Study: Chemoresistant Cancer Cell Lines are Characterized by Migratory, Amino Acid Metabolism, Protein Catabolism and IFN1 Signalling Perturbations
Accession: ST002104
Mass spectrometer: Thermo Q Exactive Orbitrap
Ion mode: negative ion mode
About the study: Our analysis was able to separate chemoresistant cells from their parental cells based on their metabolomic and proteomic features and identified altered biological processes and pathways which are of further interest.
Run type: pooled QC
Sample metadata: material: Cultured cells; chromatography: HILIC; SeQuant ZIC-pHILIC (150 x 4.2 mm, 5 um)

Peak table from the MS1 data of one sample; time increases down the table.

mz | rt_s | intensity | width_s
269.9639 | 940 | 3.5e6 | 9
344.8771 | 940 | 2.1e6 | 6
418.8557 | 940 | 2.0e6 | 7
555.8092 | 940 | 1.8e6 | 5
438.8403 | 940 | 1.6e6 | 6
860.7013 | 940 | 1.6e6 | 5
100.0013 | 940 | 1.6e6 | 5
542.8085 | 940 | 1.6e6 | 6
365.8733 | 940 | 1.4e6 | 5
694.7539 | 940 | 1.2e6 | 5
513.8289 | 940 | 1.1e6 | 6
588.7936 | 940 | 9.5e5 | 5
131.9831 | 940 | 8.1e5 | 7
312.8939 | 940 | 6.8e5 | 6
758.7505 | 941 | 2.9e6 | 13
377.8635 | 941 | 1.9e6 | 6
163.9996 | 941 | 1.8e6 | 9
323.8827 | 941 | 1.7e6 | 5
547.8633 | 941 | 1.7e6 | 7
207.9893 | 941 | 1.5e6 | 5
407.8649 | 941 | 1.4e6 | 5
502.8379 | 941 | 1.4e6 | 4
641.7745 | 941 | 1.3e6 | 5
525.8809 | 941 | 1.1e6 | 11
556.8086 | 941 | 1.1e6 | 4
419.9174 | 941 | 9.1e5 | 8
480.8532 | 941 | 9.1e5 | 24
449.8551 | 941 | 8.4e5 | 5
820.7176 | 941 | 7.9e5 | 4
167.0322 | 941 | 7.3e5 | 11
335.9349 | 942 | 3.1e6 | 10
375.9279 | 942 | 2.7e6 | 6
441.8972 | 942 | 2.4e6 | 8
96.9879 | 942 | 1.8e6 | 8
661.7738 | 942 | 1.6e6 | 5
608.7947 | 942 | 1.6e6 | 5
212.9990 | 942 | 1.2e6 | 11
247.9818 | 942 | 1.2e6 | 9
173.0064 | 942 | 1.2e6 | 14
734.7753 | 942 | 1.0e6 | 8
597.8113 | 942 | 9.2e5 | 7
767.7412 | 942 | 9.1e5 | 6
178.9935 | 942 | 6.3e5 | 8
150.9986 | 942 | 5.6e5 | 11
285.9529 | 943 | 3.0e6 | 9
129.0166 | 943 | 2.4e6 | 18
229.9712 | 943 | 1.7e6 | 9
481.8914 | 943 | 1.6e6 | 7
208.9538 | 943 | 1.1e6 | 21
932.6904 | 943 | 1.1e6 | 15
340.9445 | 943 | 7.2e5 | 19
244.9652 | 943 | 6.9e5 | 8
174.0881 | 943 | 5.8e5 | 11
103.4095 | 943 | 5.6e5 | 26
608.8495 | 943 | 5.0e5 | 9
114.0170 | 944 | 3.5e6 | 8
696.7758 | 944 | 3.2e6 | 26
183.9836 | 944 | 3.0e6 | 24
271.9373 | 944 | 3.0e6 | 16
176.8170 | 944 | 2.5e6 | 15
100.0014 | 944 | 2.3e6 | 20
179.9887 | 944 | 1.8e6 | 8
325.9454 | 944 | 1.8e6 | 8
311.9297 | 944 | 1.7e6 | 16
431.9098 | 944 | 1.6e6 | 8
391.9169 | 944 | 1.6e6 | 10
234.9808 | 944 | 1.5e6 | 15
992.6866 | 944 | 1.4e6 | 14
207.9530 | 944 | 1.3e6 | 40
600.3349 | 944 | 1.1e6 | 15
547.8265 | 944 | 9.9e5 | 35
587.8569 | 944 | 8.6e5 | 5
145.0446 | 944 | 7.0e5 | 5
537.8703 | 944 | 6.0e5 | 8
146.0456 | 944 | 5.6e5 | 7
234.7610 | 944 | 5.4e5 | 6
145.0605 | 944 | 5.3e5 | 5
178.8149 | 945 | 3.6e6 | 15
197.9993 | 945 | 2.8e6 | 11
295.4048 | 945 | 2.6e6 | 32
641.8225 | 945 | 1.8e6 | 11
158.0068 | 945 | 1.8e6 | 10
826.7280 | 945 | 1.6e6 | 31
185.9710 | 945 | 1.5e6 | 52
864.7226 | 945 | 1.3e6 | 12
1116.6356 | 945 | 1.2e6 | 26
535.8592 | 945 | 1.1e6 | 6
300.9525 | 945 | 9.5e5 | 17
161.9759 | 945 | 8.6e5 | 24
337.8968 | 945 | 7.8e5 | 8
591.8163 | 945 | 6.3e5 | 18
611.3239 | 945 | 5.6e5 | 6
227.2014 | 945 | 5.4e5 | 13
610.8229 | 946 | 3.7e6 | 30
205.9655 | 946 | 3.7e6 | 21
147.0297 | 946 | 3.0e6 | 10
127.8971 | 946 | 2.9e6 | 78
504.8590 | 946 | 2.9e6 | 31
877.7048 | 946 | 2.0e6 | 21
369.4060 | 946 | 2.0e6 | 14
970.6836 | 946 | 1.9e6 | 24
485.8528 | 946 | 1.9e6 | 30
180.8127 | 946 | 1.9e6 | 15
983.6691 | 946 | 1.6e6 | 22
91.6386 | 946 | 1.5e6 | 31
497.8814 | 946 | 1.2e6 | 10
454.3508 | 946 | 1.1e6 | 17
875.7324 | 946 | 1.0e6 | 24
485.3509 | 946 | 9.7e5 | 12
101.9888 | 946 | 9.4e5 | 48
756.8051 | 946 | 9.2e5 | 26
139.0010 | 946 | 8.1e5 | 9
269.9277 | 946 | 6.2e5 | 7
547.3548 | 946 | 5.4e5 | 6
663.8048 | 947 | 3.0e6 | 27
886.7236 | 947 | 2.2e6 | 26
190.9545 | 947 | 2.0e6 | 32
666.2797 | 947 | 1.5e6 | 26
422.3882 | 947 | 1.5e6 | 9
588.8408 | 947 | 1.4e6 | 28
727.7777 | 947 | 1.3e6 | 28
150.9622 | 947 | 1.2e6 | 5
882.7783 | 947 | 1.1e6 | 25
767.4144 | 947 | 1.1e6 | 26
549.8727 | 947 | 8.8e5 | 12
143.9912 | 947 | 8.6e5 | 22
737.2957 | 947 | 8.4e5 | 20
362.8905 | 947 | 8.0e5 | 26
411.3973 | 947 | 7.8e5 | 7
380.8897 | 947 | 7.3e5 | 34
272.9366 | 947 | 6.8e5 | 10
267.7474 | 947 | 5.7e5 | 10
144.0275 | 948 | 2.3e6 | 12
789.7788 | 948 | 1.4e6 | 24
377.9375 | 948 | 1.2e6 | 13
789.4024 | 948 | 1.1e6 | 24
845.2297 | 948 | 8.5e5 | 22
619.8399 | 948 | 8.0e5 | 7
399.9462 | 948 | 6.3e5 | 11
873.7642 | 948 | 6.0e5 | 5
188.9712 | 948 | 4.2e5 | 10
557.8403 | 948 | 3.5e6 | 27
1098.6513 | 948 | 3.4e6 | 27
599.8316 | 948 | 2.3e6 | 31
188.0174 | 948 | 2.2e6 | 13
337.9454 | 948 | 2.2e6 | 11
716.7870 | 948 | 2.0e6 | 24
780.7568 | 948 | 1.9e6 | 9
800.7692 | 948 | 1.8e6 | 17
313.9172 | 948 | 1.7e6 | 33
390.3779 | 948 | 1.6e6 | 32
271.9736 | 948 | 1.6e6 | 13
560.3152 | 948 | 1.5e6 | 29
527.8913 | 948 | 1.4e6 | 10
202.9522 | 948 | 1.3e6 | 37
917.7209 | 948 | 1.1e6 | 8
840.7871 | 948 | 8.5e5 | 23
128.9803 | 948 | 6.9e5 | 12
228.8944 | 948 | 6.7e5 | 9
91.6356 | 948 | 6.7e5 | 27
468.8538 | 948 | 5.7e5 | 5
188.9113 | 948 | 5.4e5 | 8
621.8137 | 949 | 3.7e6 | 30
601.8045 | 949 | 3.5e6 | 28
325.9035 | 949 | 3.1e6 | 32
844.7243 | 949 | 3.0e6 | 23
524.8673 | 949 | 2.7e6 | 31
683.8152 | 949 | 2.0e6 | 29
165.9730 | 949 | 1.9e6 | 26
303.9084 | 949 | 1.9e6 | 30
166.0094 | 949 | 1.8e6 | 13
231.9812 | 949 | 1.8e6 | 12
809.7871 | 949 | 1.6e6 | 27
580.3159 | 949 | 1.3e6 | 28
904.7606 | 949 | 1.2e6 | 24
315.9631 | 949 | 9.4e5 | 9
505.9092 | 949 | 7.3e5 | 10
622.3160 | 949 | 7.2e5 | 28
862.7679 | 949 | 6.5e5 | 8
694.8053 | 950 | 3.0e6 | 23
705.7961 | 950 | 2.2e6 | 21
630.8320 | 950 | 2.2e6 | 28
256.9264 | 950 | 1.6e6 | 31
421.9277 | 950 | 1.6e6 | 11
778.7860 | 950 | 1.4e6 | 17
400.4061 | 950 | 8.0e5 | 7
323.9038 | 950 | 6.8e5 | 34
163.9936 | 950 | 5.2e5 | 14
749.7602 | 951 | 2.3e6 | 22
442.8613 | 951 | 2.2e6 | 34
754.0805 | 951 | 1.3e6 | 23
432.3684 | 951 | 1.3e6 | 29
1003.6705 | 951 | 1.2e6 | 15
655.2883 | 951 | 1.2e6 | 24
666.7793 | 951 | 1.1e6 | 23
442.8898 | 951 | 7.3e5 | 31
268.9091 | 951 | 7.1e5 | 14
463.8700 | 951 | 7.1e5 | 25
613.7984 | 952 | 3.6e6 | 32
246.9420 | 952 | 3.2e6 | 30
897.7046 | 952 | 2.7e6 | 24
760.7517 | 952 | 1.8e6 | 21
124.0015 | 952 | 1.7e6 | 54
732.0932 | 952 | 1.6e6 | 5
822.7497 | 952 | 1.5e6 | 20
443.9096 | 952 | 1.5e6 | 14
719.2614 | 952 | 1.2e6 | 20
792.2450 | 952 | 1.2e6 | 16
527.3400 | 952 | 1.1e6 | 16
893.7687 | 952 | 1.1e6 | 18
315.4010 | 952 | 9.2e5 | 22
772.2441 | 952 | 8.5e5 | 13
290.9316 | 952 | 7.6e5 | 12
103.4125 | 952 | 6.9e5 | 30
502.8858 | 952 | 5.2e5 | 16
230.9357 | 953 | 2.9e6 | 43
725.8058 | 953 | 1.9e6 | 12
493.8675 | 953 | 1.8e6 | 12
864.7338 | 953 | 1.5e6 | 18
798.7965 | 953 | 1.4e6 | 24
379.8883 | 953 | 1.2e6 | 24
820.7776 | 953 | 1.1e6 | 22
474.3609 | 953 | 1.1e6 | 10
188.9215 | 953 | 9.5e5 | 45
418.9030 | 953 | 7.4e5 | 34
825.2251 | 953 | 7.2e5 | 23
791.7400 | 954 | 3.8e6 | 27
825.7267 | 954 | 3.2e6 | 31
736.7965 | 954 | 2.5e6 | 26
652.8130 | 954 | 2.4e6 | 22
643.7953 | 954 | 2.3e6 | 28
96.9879 | 954 | 2.1e6 | 46
190.9432 | 954 | 1.7e6 | 49
409.8857 | 954 | 1.7e6 | 28
769.7685 | 954 | 1.7e6 | 26
508.8361 | 954 | 1.5e6 | 34
548.8251 | 954 | 1.3e6 | 25
314.9169 | 954 | 1.0e6 | 33
661.4504 | 954 | 8.0e5 | 15
516.3516 | 954 | 7.6e5 | 14
873.3763 | 954 | 7.0e5 | 8
482.8755 | 954 | 6.8e5 | 10
376.8867 | 954 | 5.8e5 | 15
100.9925 | 954 | 4.8e5 | 8
495.8408 | 955 | 3.6e6 | 29
714.8145 | 955 | 1.4e6 | 23
294.8686 | 955 | 9.3e5 | 18
1037.6526 | 955 | 8.8e5 | 15
939.7025 | 955 | 8.0e5 | 24
505.3604 | 955 | 7.8e5 | 10
92.0674 | 955 | 4.7e5 | 38
189.9423 | 956 | 3.7e6 | 48
348.8880 | 956 | 3.6e6 | 45
674.7946 | 956 | 3.0e6 | 24
613.2970 | 956 | 1.9e6 | 12
296.9061 | 956 | 1.9e6 | 44
145.9784 | 956 | 1.5e6 | 36
950.6880 | 956 | 1.4e6 | 23
855.7241 | 956 | 1.4e6 | 16
811.7596 | 956 | 1.3e6 | 14
146.9795 | 956 | 1.0e6 | 33
633.2971 | 956 | 1.0e6 | 9
661.8322 | 956 | 9.6e5 | 24
188.9567 | 956 | 8.9e5 | 33
928.7136 | 956 | 8.5e5 | 19
294.9373 | 956 | 8.3e5 | 20
202.1527 | 956 | 7.4e5 | 40
592.8075 | 956 | 6.2e5 | 11
269.9414 | 956 | 5.5e5 | 14
739.4292 | 956 | 4.2e5 | 7
190.0175 | 957 | 1.8e6 | 26
853.7524 | 957 | 1.2e6 | 9
168.9613 | 957 | 8.5e5 | 27
569.3330 | 957 | 7.4e5 | 12
706.2969 | 957 | 5.0e5 | 5
758.7779 | 958 | 1.7e6 | 17
833.7412 | 958 | 1.5e6 | 21
842.7587 | 958 | 1.2e6 | 11
838.0572 | 958 | 1.2e6 | 15
337.3963 | 958 | 9.8e5 | 20
702.7900 | 958 | 9.7e5 | 14
723.4549 | 958 | 8.9e5 | 22
703.8230 | 958 | 7.8e5 | 25
379.3865 | 958 | 7.8e5 | 21
695.3070 | 958 | 7.5e5 | 5
653.3161 | 958 | 7.3e5 | 7
686.2769 | 958 | 1.7e6 | 9
738.1114 | 958 | 1.1e6 | 12
710.1158 | 958 | 8.8e5 | 18
862.7688 | 958 | 8.1e5 | 5
274.9256 | 958 | 6.8e5 | 35
537.8317 | 959 | 3.7e6 | 31
368.8833 | 959 | 2.9e6 | 30
707.7683 | 959 | 2.5e6 | 24
112.0402 | 959 | 1.2e6 | 31
123.9707 | 959 | 7.9e5 | 45
420.8777 | 960 | 3.2e6 | 31
747.7881 | 960 | 2.1e6 | 22
866.7142 | 960 | 1.5e6 | 8
273.9247 | 960 | 1.2e6 | 32
272.9059 | 960 | 6.9e5 | 24
932.6909 | 960 | 6.2e5 | 10
915.7502 | 960 | 6.0e5 | 10
577.8510 | 960 | 5.2e5 | 16
451.8768 | 961 | 2.0e6 | 26
683.4381 | 961 | 2.0e6 | 24
255.2325 | 962 | 1.4e6 | 230
739.2598 | 962 | 1.1e6 | 20
400.8127 | 962 | 9.2e5 | 29
216.9701 | 962 | 7.7e5 | 26
102.9896 | 962 | 7.1e5 | 48
188.9668 | 962 | 6.7e5 | 9
294.8764 | 962 | 6.7e5 | 18
296.9214 | 962 | 5.6e5 | 24
140.9835 | 962 | 5.2e5 | 6
619.8400 | 962 | 5.0e5 | 7
486.8537 | 963 | 9.3e5 | 33
724.7725 | 963 | 8.9e5 | 5
167.9604 | 964 | 1.3e6 | 41
813.7312 | 964 | 1.1e6 | 26
156.9547 | 964 | 6.5e5 | 33
664.3059 | 964 | 5.0e5 | 13
672.8233 | 965 | 1.5e6 | 27
357.9069 | 965 | 1.0e6 | 26
168.9727 | 965 | 9.0e5 | 35
162.9739 | 966 | 7.2e5 | 6
862.7679 | 966 | 4.1e5 | 5
164.9639 | 967 | 1.2e6 | 39
134.9728 | 967 | 9.8e5 | 25
851.7776 | 967 | 7.7e5 | 6
516.3513 | 968 | 1.0e6 | 9
290.9316 | 968 | 5.1e5 | 13
90.0275 | 968 | 4.4e5 | 81
218.8277 | 968 | 4.3e5 | 83
114.9360 | 968 | 1.2e6 | 31
580.8155 | 968 | 6.6e5 | 5
432.8696 | 969 | 5.8e5 | 8
188.9526 | 969 | 5.8e5 | 9
527.3408 | 969 | 5.4e5 | 5
337.8969 | 969 | 5.1e5 | 7
124.9715 | 970 | 4.8e5 | 32
820.7202 | 970 | 4.3e5 | 6
333.0586 | 971 | 1.7e6 | 11
767.7354 | 971 | 9.8e5 | 10
228.8941 | 971 | 6.4e5 | 4
100.9745 | 971 | 4.2e5 | 20
365.8732 | 972 | 2.5e6 | 13
555.8132 | 972 | 2.0e6 | 11
544.8293 | 972 | 1.3e6 | 8
597.8086 | 972 | 9.6e5 | 7
438.8652 | 972 | 7.7e5 | 15
617.8199 | 972 | 5.5e5 | 13
659.7623 | 972 | 4.9e5 | 8
864.7241 | 972 | 4.6e5 | 9
414.8620 | 973 | 2.5e6 | 14
471.8372 | 973 | 2.4e6 | 11
312.8930 | 973 | 1.8e6 | 14
630.7834 | 973 | 1.7e6 | 8
447.8343 | 973 | 1.2e6 | 10
586.8195 | 973 | 8.5e5 | 15
566.8099 | 973 | 6.3e5 | 6
683.7646 | 973 | 6.1e5 | 15
140.9835 | 973 | 4.3e5 | 5
180.9516 | 974 | 3.6e6 | 22
449.8425 | 974 | 2.8e6 | 9
392.8796 | 974 | 2.1e6 | 16
588.7923 | 974 | 1.5e6 | 15
641.7744 | 974 | 1.2e6 | 13
502.8379 | 974 | 1.1e6 | 10
290.8967 | 974 | 1.1e6 | 17
491.8470 | 974 | 1.0e6 | 16
341.8705 | 974 | 7.7e5 | 15
626.7905 | 974 | 7.1e5 | 9
220.9001 | 974 | 5.4e5 | 16
478.8326 | 974 | 5.3e5 | 8
672.7720 | 974 | 5.3e5 | 5
520.8255 | 975 | 3.6e6 | 15
542.8076 | 975 | 3.1e6 | 14
648.7714 | 975 | 2.9e6 | 13
429.8460 | 975 | 2.6e6 | 14
482.8279 | 975 | 2.5e6 | 13
476.8357 | 975 | 2.4e6 | 15
202.9336 | 975 | 2.1e6 | 18
860.7004 | 975 | 1.9e6 | 12
394.8527 | 975 | 1.7e6 | 12
300.8844 | 975 | 1.6e6 | 13
366.8558 | 975 | 1.4e6 | 12
460.8470 | 975 | 1.3e6 | 14
383.8612 | 975 | 1.2e6 | 5
966.6633 | 975 | 1.2e6 | 12
661.7743 | 975 | 1.1e6 | 12
600.7660 | 975 | 9.9e5 | 8
489.8257 | 975 | 9.8e5 | 11
216.9280 | 975 | 8.8e5 | 14
608.7956 | 975 | 7.7e5 | 12
604.7802 | 975 | 7.5e5 | 10
800.7189 | 975 | 6.7e5 | 12
747.7358 | 975 | 5.8e5 | 11
226.9197 | 975 | 4.7e5 | 14
352.8610 | 976 | 3.8e6 | 15
